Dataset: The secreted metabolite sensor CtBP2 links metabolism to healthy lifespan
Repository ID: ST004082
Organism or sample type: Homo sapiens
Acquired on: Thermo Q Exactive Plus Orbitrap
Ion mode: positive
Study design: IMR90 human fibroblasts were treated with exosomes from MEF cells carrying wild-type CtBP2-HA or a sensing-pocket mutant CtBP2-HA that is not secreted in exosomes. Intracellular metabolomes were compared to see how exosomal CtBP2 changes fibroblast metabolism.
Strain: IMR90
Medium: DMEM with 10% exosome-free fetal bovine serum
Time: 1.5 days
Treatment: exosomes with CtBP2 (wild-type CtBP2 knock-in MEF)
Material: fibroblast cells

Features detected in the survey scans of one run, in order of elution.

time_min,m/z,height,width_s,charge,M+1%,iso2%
13.22,170.980,2.6e4,7,-,-,-
13.25,132.958,3.2e4,6,-,-,-
13.30,141.091,1.5e4,4,-,-,-
13.30,113.060,1.3e4,11,-,-,-
13.33,284.079,4.0e4,20,-,-,-
13.34,132.958,5.1e4,4,-,-,-
13.34,69.113,5.1e4,10,-,-,-
13.34,152.969,1.6e4,5,-,-,-
13.34,69.112,1.3e4,17,-,-,-
13.37,115.075,1.7e4,396,-,-,-
13.38,168.979,8.9e4,4,-,-,-
13.41,141.091,1.6e4,8,-,-,-
13.41,157.086,1.5e4,344,-,-,-
13.42,132.958,4.0e4,7,-,-,-
13.42,170.980,2.7e4,9,-,-,-
13.48,113.060,1.4e4,10,-,-,-
13.48,118.086,1.2e5,8,-,-,-
13.50,141.091,1.5e4,2,-,-,-
13.51,69.113,5.2e4,7,-,-,-
13.56,84.960,6.2e4,6,-,-,-
13.56,69.112,1.4e4,3,-,-,-
13.56,99.044,1.2e4,9,-,-,-
13.57,166.986,1.8e4,19,-,-,-
13.61,178.964,1.2e4,38,-,-,-
13.64,132.958,3.7e4,8,-,-,-
13.65,170.980,2.4e4,10,-,-,-
13.66,118.086,1.2e5,6,-,-,-
13.67,141.091,1.7e4,16,-,-,-
13.67,113.060,1.3e4,7,-,-,-
13.72,201.112,1.5e4,184,-,-,-
13.73,118.086,1.1e5,2,-,-,-
13.78,118.086,1.1e5,3,-,-,-
13.80,69.113,5.3e4,14,-,-,-
13.81,132.958,3.6e4,3,1,4,7
13.85,74.060,2.3e4,422,-,-,-
13.90,118.086,1.2e5,10,-,-,-
13.90,141.091,1.5e4,6,-,-,-
13.91,69.113,5.2e4,15,-,-,-
13.92,152.969,1.2e4,3,-,-,-
13.96,132.958,3.6e4,10,-,-,-
13.96,113.060,1.2e4,4,-,-,-
13.99,168.979,5.3e4,3,-,-,-
13.99,141.091,1.6e4,17,-,-,-
14.04,168.979,5.4e4,3,-,-,-
14.04,132.958,3.6e4,13,-,-,-
14.05,215.128,2.1e4,72,-,-,-
14.07,110.027,1.2e5,2,-,-,-
14.07,168.979,8.2e4,8,1,3,32
14.08,69.113,5.1e4,16,-,-,-
14.09,163.976,1.2e4,48,-,-,-
14.10,152.969,1.6e4,29,-,-,-
14.14,118.086,1.3e5,10,-,-,-
14.16,92.016,3.3e4,4,-,-,-
14.16,249.155,1.6e4,11,-,-,-
14.17,731.048,1.7e4,8,-,-,-
14.17,328.066,1.2e4,7,-,-,-
14.18,489.997,1.4e4,8,-,-,-
14.18,380.977,1.3e4,9,-,-,-
14.18,111.026,2.1e4,8,-,-,-
14.19,219.047,7.3e4,6,1,3,9
14.19,92.016,3.8e4,3,-,-,-
14.23,118.086,1.3e5,4,-,-,-
14.25,73.065,5.0e4,62,-,-,-
14.28,141.091,1.4e4,4,-,-,-
14.31,141.091,1.3e4,3,-,-,-
14.31,126.022,2.0e4,98,-,-,-
14.33,164.984,4.1e4,7,-,-,-
14.34,74.096,5.5e4,203,-,-,-
14.35,667.086,3.0e4,117,-,-,-
14.36,113.060,1.3e4,16,-,-,-
14.36,99.044,1.2e4,81,-,-,-
14.37,141.091,1.6e4,6,-,-,-
14.37,69.112,1.4e4,16,-,-,-
14.43,118.086,1.2e5,8,-,-,-
14.45,167.013,3.6e4,288,-,-,-
14.46,65.060,1.3e5,108,-,-,-
14.46,166.986,1.6e4,21,-,-,-
14.49,69.113,5.3e4,16,-,-,-
14.50,168.979,9.1e4,23,-,-,-
14.50,132.958,3.7e4,5,-,-,-
14.50,170.980,2.7e4,20,-,-,-
14.50,152.969,1.7e4,6,-,-,-
14.53,113.060,1.2e4,2,-,-,-
14.60,168.979,8.4e4,7,-,-,-
14.61,69.112,1.3e4,9,-,-,-
14.62,69.113,5.4e4,3,-,-,-
14.62,391.283,2.6e4,346,-,-,-
14.63,141.091,1.6e4,12,-,-,-
14.63,69.113,5.2e4,10,-,-,-
14.65,132.958,5.1e4,5,-,-,-
14.65,136.953,4.0e4,2,-,-,-
14.65,122.974,2.8e4,2,-,-,-
14.65,90.948,2.7e4,2,-,-,-
14.65,152.969,2.3e4,5,-,-,-
14.65,164.948,2.3e4,2,-,-,-
14.65,104.963,2.2e4,2,-,-,-
14.65,118.942,2.1e4,2,-,-,-
14.65,162.969,2.1e4,7,-,-,-
14.65,106.964,1.8e4,3,-,-,-
14.69,141.091,1.7e4,4,-,-,-
14.69,218.138,1.6e4,340,-,-,-
14.69,113.060,1.2e4,5,-,-,-
14.69,118.086,1.2e5,8,-,-,-
14.69,132.958,3.9e4,6,-,-,-
14.70,69.113,5.5e4,7,-,-,-
14.71,65.060,1.2e5,12,-,-,-
14.75,164.984,7.5e4,4,-,-,-
14.75,152.969,1.7e4,6,-,-,-
14.77,111.011,1.5e4,344,-,-,-
14.77,141.091,1.4e4,2,-,-,-
14.78,132.958,2.4e4,3,-,-,-
14.81,141.091,1.7e4,12,-,-,-
14.82,118.086,1.1e5,2,-,-,-
14.85,69.113,5.3e4,3,-,-,-
14.85,69.112,1.4e4,9,-,-,-
14.85,113.060,1.4e4,10,-,-,-
14.87,132.958,3.2e4,4,-,-,-
14.89,74.096,5.8e4,79,-,-,-
14.90,69.113,5.3e4,3,-,-,-
14.90,425.044,1.3e4,8,1,16,-
14.91,213.026,1.3e4,8,2,16,-
14.95,168.979,1.0e5,20,1,2,-
14.95,132.958,3.2e4,4,-,-,-
14.95,152.969,2.0e4,5,-,-,-
14.97,69.113,5.2e4,2,-,-,-
14.99,118.086,1.3e5,6,-,-,-
14.99,73.065,4.7e4,16,-,-,-
15.03,69.113,5.4e4,11,-,-,-
15.03,132.958,2.5e4,3,-,-,-
15.03,141.091,1.5e4,7,-,-,-
15.03,169.086,1.3e4,19,-,-,-
15.04,73.065,5.0e4,74,-,-,-
15.06,118.086,1.2e5,4,-,-,-
15.06,113.060,1.4e4,8,-,-,-
15.09,132.958,5.2e4,4,1,1,6
15.10,152.969,1.4e4,8,-,-,-
15.12,99.044,1.2e4,20,-,-,-
15.13,118.086,1.2e5,4,-,-,-
15.15,113.060,1.3e4,2,-,-,-
15.18,132.958,2.6e4,3,-,-,-
15.19,118.086,1.2e5,4,-,-,-
15.20,113.060,1.3e4,9,-,-,-
15.21,623.032,1.3e5,341,-,-,-
15.25,132.958,2.4e4,5,-,-,-
15.25,170.980,2.1e4,6,-,-,-
15.25,152.969,1.3e4,4,-,-,-
15.27,141.091,1.6e4,10,1,15,-
15.31,132.958,2.5e4,4,-,-,-
15.36,170.980,2.0e4,17,-,-,-
15.36,113.060,1.3e4,4,-,-,-
15.38,659.984,6.5e4,114,1,15,8
15.39,118.086,1.2e5,5,-,-,-
15.39,69.113,5.2e4,6,-,-,-
15.41,141.091,1.7e4,16,-,-,-
15.42,215.128,2.2e4,130,-,-,-
15.42,137.029,1.4e4,109,-,-,-
15.46,644.010,1.4e4,104,-,-,-
15.46,113.060,1.2e4,3,-,-,-
15.46,152.969,1.2e4,3,-,-,-
15.47,169.086,1.4e4,6,-,-,-
15.51,69.112,1.5e4,20,-,-,-
15.52,152.969,1.3e4,12,-,-,-
15.56,113.060,1.4e4,7,-,-,-
15.59,130.050,1.3e4,56,-,-,-
15.61,168.979,7.5e4,44,-,-,-
15.61,170.980,2.4e4,15,-,-,-
15.61,169.086,1.2e4,11,1,15,-
15.63,113.060,1.2e4,3,-,-,-
15.65,118.086,1.2e5,12,-,-,-
15.65,132.958,3.2e4,5,-,-,-
15.66,69.113,5.4e4,21,-,-,-
15.68,269.088,7.6e4,9,-,-,-
15.68,517.185,1.7e4,18,1,29,-
15.69,137.046,1.9e4,8,-,-,-
15.71,113.060,1.3e4,7,-,-,-
15.73,153.041,2.0e4,9,-,-,-
15.73,141.091,1.5e4,3,-,-,-
15.76,624.033,2.0e4,341,1,13,-
15.76,141.091,1.5e4,4,-,-,-
15.78,132.958,4.7e4,4,-,-,-
15.78,118.942,1.4e4,2,-,-,-
15.79,169.086,1.2e4,8,-,-,-
15.80,118.086,1.2e5,3,-,-,-
15.80,113.060,1.2e4,3,-,-,-
15.83,69.112,1.4e4,12,-,-,-
15.84,118.086,1.2e5,2,-,-,-
15.89,132.958,2.6e4,5,-,-,-
15.91,142.026,1.3e5,2,-,-,-
15.91,167.013,3.6e4,73,-,-,-
15.91,113.060,1.3e4,6,-,-,-
15.93,118.086,1.2e5,2,-,-,-
15.94,132.958,2.6e4,4,-,-,-
15.95,113.060,1.2e4,2,-,-,-
15.97,141.091,1.8e4,13,-,-,-
15.97,201.112,1.5e4,84,-,-,-
16.00,69.113,4.7e4,11,-,-,-
16.02,118.086,1.3e5,6,-,-,-
16.02,283.045,5.4e4,7,1,5,-
16.03,137.029,1.5e4,40,-,-,-
16.04,424.064,1.9e4,7,-,-,-
